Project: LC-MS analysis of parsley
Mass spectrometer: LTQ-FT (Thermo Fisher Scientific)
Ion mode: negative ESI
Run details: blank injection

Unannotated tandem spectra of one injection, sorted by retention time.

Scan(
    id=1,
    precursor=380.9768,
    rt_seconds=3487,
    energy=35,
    mz_array=[167.1275, 169.0223, 222.0054, 231.1023, 247.3036, 248.2718, 271.0876, 274.1112, 288.8074, 290.8652, 311.2176, 311.9142, 313.2787, 317.0847, 318.3759, 335.3661, 336.8169, 339.0062, 342.2116, 347.0310, 361.1928, 362.2872, 363.1357],
    intensity_array=[6, 9, 6, 33, 19, 8, 57, 20, 13, 6, 8, 5, 18, 21, 13, 22, 100, 7, 9, 10, 51, 60, 91]
)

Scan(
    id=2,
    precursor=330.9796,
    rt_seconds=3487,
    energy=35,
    mz_array=[217.2412, 235.0610, 269.2516, 271.1471, 285.0423, 287.1009, 295.1431, 313.3059],
    intensity_array=[6, 5, 9, 8, 26, 5, 7, 100]
)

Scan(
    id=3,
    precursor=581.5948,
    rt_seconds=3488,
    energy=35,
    mz_array=[219.2065, 234.0352, 269.2064, 281.1294, 314.9755, 319.0457, 395.8220, 419.3157, 442.9449, 472.2454, 483.1058, 485.4855, 489.1499, 491.1243, 493.3710, 507.3964, 513.8184, 520.0200, 523.5502, 534.7921, 535.4659, 536.0720, 537.2218, 543.3279, 547.1347, 551.2209, 562.0330, 563.1830],
    intensity_array=[45, 15, 19, 39, 8, 11, 11, 30, 10, 13, 14, 8, 21, 21, 16, 14, 11, 20, 34, 21, 19, 20, 62, 19, 12, 12, 30, 100]
)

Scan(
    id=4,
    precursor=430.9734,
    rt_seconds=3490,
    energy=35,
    mz_array=[169.0600, 186.1049, 187.0689, 210.8810, 218.8109, 224.8933, 261.2939, 280.8843, 299.3181, 301.2660, 342.9207, 357.3392, 358.0245, 367.4377, 370.9650, 373.3226, 377.0024, 384.2061, 385.2446, 386.8435, 391.1097, 394.2325, 399.4414, 411.2155, 412.4313, 413.3246, 414.2033, 416.1486],
    intensity_array=[48, 11, 35, 13, 26, 20, 32, 30, 27, 17, 17, 11, 13, 21, 12, 45, 11, 50, 100, 30, 18, 37, 13, 25, 31, 44, 16, 11]
)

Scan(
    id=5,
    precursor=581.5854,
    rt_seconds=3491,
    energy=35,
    mz_array=[293.1640, 331.0550, 369.2755, 381.0579, 387.1860, 392.1383, 412.4455, 419.3273, 431.0801, 434.1168, 467.3148, 479.0989, 483.8933, 489.3535, 491.0350, 501.4765, 506.8012, 512.9202, 513.8387, 514.8978, 516.3356, 520.3443, 535.4140, 537.3223, 562.0859, 562.7731, 563.4188],
    intensity_array=[16, 16, 15, 19, 12, 6, 19, 13, 44, 8, 14, 16, 14, 6, 7, 48, 8, 42, 9, 7, 12, 15, 100, 45, 44, 23, 38]
)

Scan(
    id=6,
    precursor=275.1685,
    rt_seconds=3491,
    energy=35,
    mz_array=[257.2172],
    intensity_array=[100]
)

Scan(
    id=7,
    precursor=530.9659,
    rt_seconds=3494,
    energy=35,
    mz_array=[169.0558, 185.2328, 193.0981, 269.0574, 281.0412, 304.2435, 305.2252, 329.0160, 331.0457, 381.3428, 388.1480, 394.9606, 427.3174, 431.0090, 434.3569, 435.1092, 453.9695, 455.2634, 457.4498, 468.4582, 485.1940, 487.2397, 493.1956, 497.2861, 512.3369, 513.1379, 513.9599, 515.3028],
    intensity_array=[22, 13, 17, 38, 58, 21, 42, 15, 51, 22, 12, 19, 14, 18, 12, 21, 13, 43, 15, 15, 100, 29, 15, 22, 32, 61, 12, 48]
)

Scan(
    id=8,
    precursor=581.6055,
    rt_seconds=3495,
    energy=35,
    mz_array=[251.7909, 269.2119, 281.0162, 331.1523, 347.3727, 375.7940, 380.9526, 389.1719, 399.8573, 421.2632, 426.2491, 430.9643, 434.4345, 442.7230, 449.0560, 485.3547, 504.1808, 509.0122, 513.2726, 523.4653, 533.6550, 535.0251, 535.7774, 538.2142, 539.9921, 549.2332, 563.9636, 572.0632],
    intensity_array=[11, 21, 40, 29, 20, 9, 16, 18, 26, 47, 22, 20, 18, 44, 23, 43, 25, 25, 29, 63, 22, 75, 100, 30, 36, 31, 87, 36]
)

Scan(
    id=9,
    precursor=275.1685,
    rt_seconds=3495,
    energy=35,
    mz_array=[257.2145],
    intensity_array=[100]
)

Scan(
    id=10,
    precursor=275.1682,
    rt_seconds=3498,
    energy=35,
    mz_array=[257.2049, 259.2451],
    intensity_array=[100, 5]
)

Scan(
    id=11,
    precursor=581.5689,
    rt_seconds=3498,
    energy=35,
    mz_array=[218.8427, 269.0618, 303.1100, 349.3691, 368.2042, 380.9686, 419.0817, 434.0505, 467.0107, 486.0863, 491.1078, 496.9521, 500.1724, 501.1466, 501.7787, 508.5346, 513.1605, 519.4960, 520.2096, 523.2213, 534.9798, 536.4000, 537.6242, 554.8223, 557.9324, 559.8031, 560.9749, 563.5087],
    intensity_array=[28, 17, 16, 21, 17, 61, 11, 16, 61, 13, 18, 11, 11, 22, 11, 13, 13, 25, 11, 62, 47, 16, 53, 11, 16, 18, 64, 100]
)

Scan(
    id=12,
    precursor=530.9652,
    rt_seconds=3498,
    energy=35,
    mz_array=[169.0348, 231.2495, 280.9757, 331.0104, 339.1938, 341.3059, 343.1824, 360.1110, 363.4307, 373.0862, 380.9929, 388.4647, 393.8920, 406.0273, 434.4031, 435.0633, 440.7741, 450.2345, 459.3389, 463.1248, 467.1474, 473.4880, 487.3372, 494.0409, 502.2763, 509.4282, 512.4891, 525.2566],
    intensity_array=[58, 24, 100, 91, 19, 21, 15, 31, 18, 69, 75, 20, 19, 14, 16, 37, 22, 31, 17, 23, 19, 59, 49, 49, 19, 47, 47, 25]
)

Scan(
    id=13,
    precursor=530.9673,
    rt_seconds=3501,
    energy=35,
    mz_array=[169.1028, 281.0429, 325.7029, 331.0517, 372.0729, 374.2870, 385.1826, 415.4731, 433.2860, 434.8289, 439.1603, 451.4871, 456.6948, 457.3505, 460.1369, 461.0408, 467.0685, 475.2785, 484.3508, 485.2665, 487.3170, 489.5174, 495.0291, 504.5742, 509.9811, 511.9453, 512.9612, 514.1131],
    intensity_array=[16, 57, 23, 69, 29, 13, 60, 25, 21, 14, 21, 17, 63, 21, 13, 22, 14, 13, 72, 100, 19, 16, 13, 15, 14, 32, 98, 34]
)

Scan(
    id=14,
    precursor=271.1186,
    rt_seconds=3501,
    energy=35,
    mz_array=[96.9517, 138.9821, 141.1273, 151.0007, 167.1647, 195.1928, 211.1679, 227.2149, 228.2133, 243.2116, 253.1384, 255.2437],
    intensity_array=[4, 5, 9, 9, 31, 67, 52, 38, 4, 10, 100, 15]
)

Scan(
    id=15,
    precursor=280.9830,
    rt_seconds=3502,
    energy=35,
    mz_array=[234.9840, 237.1340, 238.2231, 263.0833, 265.0351],
    intensity_array=[7, 75, 7, 100, 89]
)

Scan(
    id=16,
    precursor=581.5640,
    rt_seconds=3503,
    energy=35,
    mz_array=[202.8850, 281.1278, 331.1132, 358.9509, 364.0165, 380.9788, 382.2032, 431.4846, 480.3312, 491.9825, 501.4757, 507.2546, 512.7042, 513.3951, 516.8813, 518.3820, 519.5101, 521.4191, 523.2563, 534.8897, 535.8080, 537.0486, 545.0902, 554.1793, 558.3829, 563.5777, 565.6105, 576.9141],
    intensity_array=[26, 49, 24, 18, 58, 32, 39, 18, 18, 40, 44, 34, 41, 28, 34, 24, 31, 40, 46, 100, 45, 30, 28, 29, 89, 96, 22, 27]
)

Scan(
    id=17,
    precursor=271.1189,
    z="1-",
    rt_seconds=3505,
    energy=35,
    mz_array=[125.0769, 130.1740, 141.0652, 151.1247, 167.0373, 173.1993, 187.0273, 195.1230, 205.0366, 211.1511, 227.2009, 229.0465, 243.1451, 252.1179, 253.1841, 255.2183],
    intensity_array=[22, 6, 9, 15, 37, 6, 6, 100, 5, 72, 82, 5, 7, 20, 92, 43]
)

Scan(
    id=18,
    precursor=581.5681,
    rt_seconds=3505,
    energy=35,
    mz_array=[331.1411, 332.1820, 348.9548, 365.3656, 380.7908, 429.3976, 435.3311, 478.0604, 484.2666, 486.1281, 498.1603, 505.7059, 506.7599, 507.7676, 513.0857, 517.2303, 520.6287, 522.8350, 535.0873, 537.2840, 541.3990, 547.2375, 552.7539, 553.4825, 554.3248, 561.1717, 562.4716, 564.1577],
    intensity_array=[32, 11, 33, 8, 27, 9, 20, 23, 13, 10, 31, 17, 15, 29, 32, 44, 7, 35, 22, 100, 48, 28, 37, 14, 17, 15, 9, 26]
)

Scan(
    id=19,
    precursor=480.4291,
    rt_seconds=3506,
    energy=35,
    mz_array=[218.9583, 258.1436, 281.0812, 293.3147, 307.2810, 311.2654, 331.1307, 333.9529, 338.8612, 344.0384, 384.9334, 392.8573, 395.8530, 401.2362, 414.3876, 418.4003, 434.0833, 435.2298, 436.4153, 440.0662, 442.4239, 443.3670, 444.4016, 445.2307, 447.1565, 461.9751, 462.9592, 464.4822],
    intensity_array=[7, 14, 61, 14, 33, 9, 36, 23, 5, 24, 5, 7, 6, 11, 19, 27, 100, 29, 24, 5, 6, 9, 6, 21, 13, 45, 16, 16]
)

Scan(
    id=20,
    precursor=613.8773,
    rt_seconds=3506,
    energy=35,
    mz_array=[199.0819, 200.9954, 269.2104, 337.2679, 342.9604, 368.9246, 381.4304, 394.0270, 409.0510, 513.3784, 521.0370, 525.3052, 528.8834, 530.0129, 533.4446, 553.0189, 568.1227, 569.5893, 574.5399, 576.2094, 577.2316, 581.7294, 594.2875, 595.1133, 596.2338, 598.2325],
    intensity_array=[38, 44, 15, 24, 36, 27, 31, 45, 33, 76, 31, 31, 62, 14, 21, 21, 76, 50, 12, 32, 18, 58, 100, 63, 93, 61]
)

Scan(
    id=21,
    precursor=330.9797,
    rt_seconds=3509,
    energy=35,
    mz_array=[235.1204, 269.2172, 271.0210, 285.0787, 287.1523, 293.9554, 295.2921, 307.9778, 313.2386],
    intensity_array=[9, 10, 12, 8, 27, 6, 10, 4, 100]
)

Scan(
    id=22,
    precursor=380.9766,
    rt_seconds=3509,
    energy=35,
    mz_array=[118.9570, 168.9826, 219.0763, 231.1200, 284.0244, 287.1822, 296.8821, 313.2866, 320.9758, 323.2607, 334.1455, 335.0699, 336.1788, 337.0832, 339.0796, 344.2362, 345.2322, 348.0592, 349.3468, 351.1162, 361.3261, 362.3799, 363.2945],
    intensity_array=[18, 9, 7, 33, 7, 7, 10, 14, 24, 8, 12, 18, 9, 49, 22, 8, 24, 8, 9, 11, 8, 41, 100]
)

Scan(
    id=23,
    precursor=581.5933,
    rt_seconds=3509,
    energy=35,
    mz_array=[206.9577, 281.2000, 318.8295, 324.2586, 331.1567, 337.3311, 367.8412, 381.1451, 415.2359, 431.0121, 431.8535, 467.2253, 473.3537, 477.0333, 483.0151, 484.2684, 496.9086, 501.7667, 508.1339, 515.1442, 521.6472, 535.3224, 536.5392, 537.1889, 545.9581, 561.0675, 563.1269, 564.5148],
    intensity_array=[9, 18, 14, 27, 30, 34, 20, 60, 17, 10, 15, 9, 14, 9, 13, 17, 13, 23, 11, 20, 11, 49, 26, 98, 53, 9, 100, 10]
)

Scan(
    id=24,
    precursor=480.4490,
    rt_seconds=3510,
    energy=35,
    mz_array=[212.9928, 218.8481, 281.2700, 300.2851, 330.8976, 345.0961, 349.3107, 384.8798, 390.3863, 393.3343, 394.1225, 412.1675, 416.7638, 418.7205, 419.3383, 423.4385, 424.8749, 427.8697, 434.1936, 435.6914, 436.3380, 437.3847, 441.4416, 442.0611, 444.4439, 452.8186, 461.1945, 463.2843],
    intensity_array=[21, 35, 54, 12, 41, 15, 16, 43, 13, 44, 12, 24, 15, 12, 24, 43, 40, 39, 58, 21, 12, 16, 100, 44, 58, 23, 33, 29]
)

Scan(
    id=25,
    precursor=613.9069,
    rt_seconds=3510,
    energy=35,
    mz_array=[243.1978, 361.8315, 396.2415, 410.2663, 427.8839, 471.5150, 476.8935, 507.1797, 522.8261, 529.7582, 541.8957, 547.2305, 555.4344, 567.9709, 569.1511, 572.1469, 586.1479, 588.7302, 593.5803, 595.1121, 595.8036, 604.9048],
    intensity_array=[13, 12, 7, 8, 23, 7, 33, 11, 27, 15, 13, 7, 25, 47, 9, 16, 5, 24, 37, 100, 29, 17]
)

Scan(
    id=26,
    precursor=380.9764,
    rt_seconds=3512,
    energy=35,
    mz_array=[156.8485, 222.2123, 230.8183, 269.2427, 281.1128, 292.0363, 304.9923, 306.2292, 307.1412, 312.9508, 317.1788, 318.3741, 321.3950, 334.2263, 335.0247, 337.2828, 339.1517, 340.9783, 344.8133, 350.2690, 353.0379, 361.1569, 363.2616],
    intensity_array=[23, 9, 48, 27, 17, 22, 21, 30, 37, 50, 35, 76, 24, 70, 100, 91, 35, 67, 55, 34, 62, 25, 14]
)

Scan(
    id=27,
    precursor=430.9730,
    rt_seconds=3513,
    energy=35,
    mz_array=[168.9104, 201.1783, 218.9455, 228.9825, 248.0527, 261.1835, 267.1355, 269.0873, 271.9286, 281.0576, 295.1911, 301.3726, 322.1984, 357.1877, 358.3929, 362.1818, 370.0023, 371.0724, 373.2577, 384.0788, 385.0564, 385.9154, 386.9859, 389.2738, 391.0295, 393.9586, 410.9793, 413.3543],
    intensity_array=[31, 34, 18, 16, 18, 13, 13, 8, 17, 69, 9, 19, 25, 45, 8, 10, 11, 40, 9, 17, 80, 42, 73, 26, 12, 12, 28, 100]
)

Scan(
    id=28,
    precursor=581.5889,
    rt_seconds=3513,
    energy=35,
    mz_array=[207.1380, 238.1615, 255.0770, 281.1593, 331.1611, 337.3590, 392.0568, 444.5046, 470.1620, 483.4377, 493.6713, 495.2915, 509.2961, 512.8776, 513.9533, 520.2263, 521.3297, 522.4756, 523.4163, 537.2522, 546.9153, 550.2868, 557.9420, 560.7842, 562.8738, 564.0297, 564.8955, 573.4728],
    intensity_array=[31, 40, 22, 26, 42, 12, 19, 38, 14, 23, 28, 51, 50, 21, 13, 13, 30, 13, 23, 61, 15, 25, 14, 18, 80, 100, 12, 15]
)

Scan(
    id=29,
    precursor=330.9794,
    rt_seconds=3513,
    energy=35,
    mz_array=[226.9437, 229.1495, 235.0175, 243.0025, 259.0573, 271.1793, 285.0865, 287.1436, 295.0722, 311.1296, 312.2803, 313.3027, 314.2587],
    intensity_array=[4, 7, 9, 12, 5, 5, 28, 9, 9, 5, 10, 100, 4]
)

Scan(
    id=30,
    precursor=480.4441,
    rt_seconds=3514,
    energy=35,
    mz_array=[168.8873, 207.1193, 280.9548, 307.7719, 330.8635, 335.2698, 338.0242, 358.9148, 386.0023, 394.1118, 395.9639, 400.2518, 406.1969, 408.2804, 409.3694, 411.4953, 416.2244, 422.3824, 434.2115, 435.2258, 436.2234, 437.1602, 441.7614, 444.2896, 445.2778, 459.7301, 471.3865, 477.7105],
    intensity_array=[16, 14, 92, 10, 27, 17, 23, 11, 17, 19, 11, 30, 18, 17, 10, 12, 10, 40, 100, 26, 44, 27, 10, 31, 40, 18, 19, 14]
)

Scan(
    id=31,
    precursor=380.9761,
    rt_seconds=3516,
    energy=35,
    mz_array=[215.0346, 231.1805, 233.2334, 257.2442, 261.0320, 284.8358, 287.1111, 292.1996, 293.6770, 295.1234, 313.3434, 318.2701, 321.3884, 323.1133, 332.2670, 335.7737, 337.1771, 339.0052, 344.3837, 361.1187, 362.4241, 363.2794],
    intensity_array=[7, 14, 8, 15, 5, 10, 6, 9, 5, 18, 25, 5, 14, 4, 7, 41, 96, 25, 15, 12, 100, 9]
)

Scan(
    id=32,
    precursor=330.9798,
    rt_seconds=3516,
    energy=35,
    mz_array=[211.2216, 235.0143, 269.1972, 285.2322, 287.2049, 288.1738, 297.3489, 311.1981, 313.2118, 314.0706],
    intensity_array=[5, 8, 10, 16, 22, 5, 5, 5, 100, 7]
)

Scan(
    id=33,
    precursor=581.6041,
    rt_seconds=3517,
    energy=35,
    mz_array=[281.0687, 282.1171, 331.0885, 380.8252, 411.4002, 427.2181, 465.1387, 470.3466, 473.3508, 483.4573, 485.3077, 491.2080, 493.4351, 497.0966, 500.1910, 512.9129, 515.2112, 519.0172, 521.5090, 523.4370, 524.8796, 535.2657, 537.5208, 542.2746, 545.2034, 546.4443, 561.0740, 564.1705],
    intensity_array=[48, 15, 22, 43, 36, 36, 16, 18, 16, 43, 85, 29, 23, 12, 35, 43, 20, 59, 25, 15, 16, 100, 48, 44, 70, 19, 52, 80]
)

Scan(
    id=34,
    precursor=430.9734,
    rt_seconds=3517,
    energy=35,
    mz_array=[165.1020, 168.9529, 169.9266, 243.1030, 259.3225, 261.2157, 269.1054, 272.2618, 275.0045, 281.1593, 340.6783, 343.1011, 345.1121, 350.0837, 356.0771, 358.4094, 363.0436, 365.1103, 384.9730, 386.1810, 387.1751, 402.9417, 410.9414, 412.3294, 413.1397, 414.5002, 416.2924, 421.1767],
    intensity_array=[11, 18, 11, 14, 8, 8, 8, 8, 13, 60, 15, 43, 10, 10, 22, 14, 21, 12, 62, 45, 65, 24, 26, 65, 100, 16, 26, 16]
)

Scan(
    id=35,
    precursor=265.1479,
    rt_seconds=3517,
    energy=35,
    mz_array=[96.9261, 180.9187, 201.2441, 218.9538, 221.0255, 221.9348, 227.1801, 244.9282, 247.0583],
    intensity_array=[100, 11, 5, 8, 40, 34, 4, 9, 17]
)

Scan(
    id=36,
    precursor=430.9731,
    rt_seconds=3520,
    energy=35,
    mz_array=[168.9895, 190.0640, 230.9936, 241.2981, 243.0717, 243.9129, 280.9608, 301.2609, 342.4095, 357.1741, 363.1657, 368.1765, 371.3923, 373.2488, 384.3214, 385.1983, 386.0995, 386.8388, 389.3358, 389.9937, 394.2363, 395.3371, 403.1722, 411.0264, 412.9689, 414.2004, 415.2309, 428.8556],
    intensity_array=[40, 11, 71, 16, 21, 19, 100, 21, 6, 15, 33, 8, 15, 25, 33, 74, 48, 39, 16, 16, 52, 54, 16, 26, 100, 15, 18, 9]
)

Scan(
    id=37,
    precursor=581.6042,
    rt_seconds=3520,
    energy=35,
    mz_array=[243.9109, 281.0024, 332.1674, 342.3420, 388.9346, 413.5078, 421.2865, 426.8787, 440.2677, 457.5149, 485.4375, 491.0075, 492.1880, 499.3715, 513.4262, 514.3545, 517.0746, 521.4615, 523.8720, 534.7787, 535.5589, 537.1513, 543.4939, 545.1453, 545.8256, 550.3786, 563.2289, 564.0558],
    intensity_array=[21, 16, 21, 13, 30, 46, 68, 26, 18, 16, 9, 21, 9, 21, 14, 17, 18, 14, 26, 81, 95, 100, 42, 28, 13, 38, 94, 29]
)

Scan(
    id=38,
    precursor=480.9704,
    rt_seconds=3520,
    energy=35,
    mz_array=[156.9776, 166.9873, 211.8134, 212.8913, 219.1240, 245.1330, 254.9657, 269.0492, 281.0198, 307.3606, 330.9709, 331.9425, 349.1977, 351.8110, 370.8228, 395.1653, 407.0182, 412.8088, 414.4307, 417.8797, 424.3785, 435.0457, 437.1537, 445.4991, 457.9667, 460.8856, 461.7089, 463.3137],
    intensity_array=[10, 13, 10, 28, 16, 21, 10, 12, 66, 11, 54, 24, 23, 11, 20, 25, 26, 19, 13, 23, 14, 69, 48, 29, 10, 36, 22, 100]
)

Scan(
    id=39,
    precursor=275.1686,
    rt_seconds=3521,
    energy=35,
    mz_array=[257.1268],
    intensity_array=[100]
)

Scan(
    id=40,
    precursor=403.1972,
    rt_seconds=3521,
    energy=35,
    mz_array=[159.0603, 164.1592, 186.9530, 233.2394, 239.2162, 254.8835, 261.2602, 280.9335, 290.8251, 295.2777, 313.2873, 318.1070, 329.3265, 339.1772, 341.3575, 342.9533, 344.9341, 357.0107, 359.1255, 361.2242, 364.2841, 366.1455, 367.2579, 371.6674, 372.8164, 382.7611, 385.2902, 387.4564],
    intensity_array=[22, 8, 48, 13, 8, 13, 41, 8, 6, 11, 20, 6, 23, 28, 7, 8, 10, 87, 21, 6, 7, 5, 12, 13, 15, 15, 100, 7]
)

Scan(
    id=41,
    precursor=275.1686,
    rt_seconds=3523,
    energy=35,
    mz_array=[231.0109, 257.2756, 259.1152],
    intensity_array=[6, 100, 6]
)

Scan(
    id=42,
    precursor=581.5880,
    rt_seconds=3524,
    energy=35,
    mz_array=[280.8347, 331.2012, 376.2856, 381.0818, 421.8153, 430.7904, 435.3271, 449.2761, 451.3116, 478.9413, 485.1820, 486.2748, 491.8445, 494.2814, 501.4393, 513.0452, 518.1270, 523.3367, 534.9898, 535.6885, 537.2621, 538.3101, 545.0555, 550.2888, 560.8443, 562.8106, 563.6361, 572.6725],
    intensity_array=[11, 36, 12, 27, 10, 33, 28, 12, 14, 12, 17, 23, 11, 35, 19, 29, 34, 40, 62, 18, 41, 31, 17, 36, 100, 15, 14, 13]
)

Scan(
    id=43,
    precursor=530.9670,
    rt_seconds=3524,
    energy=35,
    mz_array=[219.1361, 255.3158, 268.9700, 280.9557, 312.3607, 331.1688, 342.9565, 380.9444, 384.1750, 394.7465, 412.1876, 415.1620, 427.3268, 431.7524, 435.3416, 465.3179, 468.3214, 469.2544, 470.4744, 471.2294, 473.7756, 484.7941, 485.7555, 486.7299, 495.2606, 511.0568, 512.4557, 513.2567],
    intensity_array=[8, 12, 23, 100, 17, 19, 39, 9, 14, 7, 6, 16, 8, 5, 14, 8, 49, 28, 12, 64, 8, 47, 63, 62, 19, 14, 52, 34]
)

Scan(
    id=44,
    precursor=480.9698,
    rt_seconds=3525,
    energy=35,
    mz_array=[169.2096, 192.1256, 231.2207, 245.0973, 259.0925, 280.9972, 307.9426, 331.0880, 359.0967, 364.6624, 377.4012, 406.4609, 413.0716, 417.0583, 419.1002, 420.8838, 434.3773, 435.2056, 436.1456, 437.3201, 441.0740, 442.1836, 445.0569, 449.1782, 452.1801, 460.9789, 462.4337, 463.2726],
    intensity_array=[27, 7, 7, 31, 7, 50, 14, 100, 7, 8, 21, 10, 12, 11, 32, 15, 32, 53, 27, 50, 18, 7, 8, 11, 17, 21, 30, 61]
)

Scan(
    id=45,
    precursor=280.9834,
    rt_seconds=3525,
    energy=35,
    mz_array=[124.8329, 213.0584, 235.0641, 237.1208, 263.2092, 265.0628],
    intensity_array=[5, 20, 10, 78, 56, 100]
)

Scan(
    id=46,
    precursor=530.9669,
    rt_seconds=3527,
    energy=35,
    mz_array=[219.1821, 248.2157, 253.1063, 268.9770, 280.9590, 285.2092, 317.1877, 331.0698, 359.2650, 380.9653, 400.7963, 418.8840, 434.0791, 439.1229, 462.9805, 473.7737, 477.4461, 484.4948, 485.3862, 491.1395, 491.9058, 495.1736, 501.3472, 512.2372, 512.8565, 513.5523, 515.5417, 521.8287],
    intensity_array=[21, 13, 38, 47, 15, 34, 30, 77, 56, 80, 16, 18, 13, 13, 44, 29, 12, 41, 20, 28, 17, 27, 49, 25, 100, 20, 14, 42]
)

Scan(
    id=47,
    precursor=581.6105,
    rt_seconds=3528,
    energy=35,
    mz_array=[217.0796, 281.0046, 307.1691, 381.0159, 423.5108, 442.0544, 450.3279, 451.1346, 457.1042, 465.2181, 467.4327, 490.8265, 491.7746, 499.0874, 501.3493, 504.0672, 508.5861, 513.2968, 518.3455, 523.2916, 535.4067, 537.6366, 545.2559, 545.8769, 561.0969, 562.8097, 563.6963, 564.5484],
    intensity_array=[13, 64, 9, 39, 14, 14, 10, 61, 10, 19, 16, 21, 10, 17, 23, 35, 12, 14, 25, 10, 34, 62, 30, 10, 100, 17, 8, 10]
)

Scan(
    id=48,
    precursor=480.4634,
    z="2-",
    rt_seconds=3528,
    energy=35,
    mz_array=[231.1971, 241.2516, 249.2431, 252.5452, 257.1193, 258.2777, 268.7140, 281.1653, 331.3978, 335.3938, 336.5568, 378.6321, 382.3487, 383.4980, 413.1101, 415.0625, 418.2464, 421.1786, 423.3541, 427.2668, 434.0503, 435.0938, 437.1472, 441.2189, 454.3997, 461.1476, 462.3229, 463.4233],
    intensity_array=[13, 12, 14, 14, 12, 37, 9, 100, 15, 15, 15, 11, 12, 11, 22, 14, 14, 16, 10, 10, 16, 66, 63, 10, 18, 45, 36, 42]
)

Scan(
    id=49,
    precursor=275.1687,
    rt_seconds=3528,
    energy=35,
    mz_array=[257.1358],
    intensity_array=[100]
)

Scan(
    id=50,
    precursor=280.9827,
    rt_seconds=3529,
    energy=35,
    mz_array=[219.2477, 221.1508, 234.9736, 237.0994, 238.9960, 253.0270, 261.0627, 263.0022, 265.0720],
    intensity_array=[10, 5, 12, 51, 11, 9, 8, 100, 72]
)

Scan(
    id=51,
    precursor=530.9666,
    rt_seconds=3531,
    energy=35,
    mz_array=[256.3051, 269.2334, 281.1118, 331.1122, 334.2291, 339.0397, 345.1647, 373.3625, 377.2997, 378.9584, 381.1293, 435.6905, 443.0671, 457.2309, 462.9340, 470.0516, 471.1825, 471.9629, 484.0872, 485.1542, 486.2413, 494.0396, 496.3143, 504.6548, 511.1981, 512.3276, 513.2148, 515.3439],
    intensity_array=[16, 32, 86, 26, 14, 29, 13, 8, 9, 27, 27, 25, 8, 14, 32, 22, 15, 12, 8, 100, 33, 11, 18, 10, 28, 32, 22, 10]
)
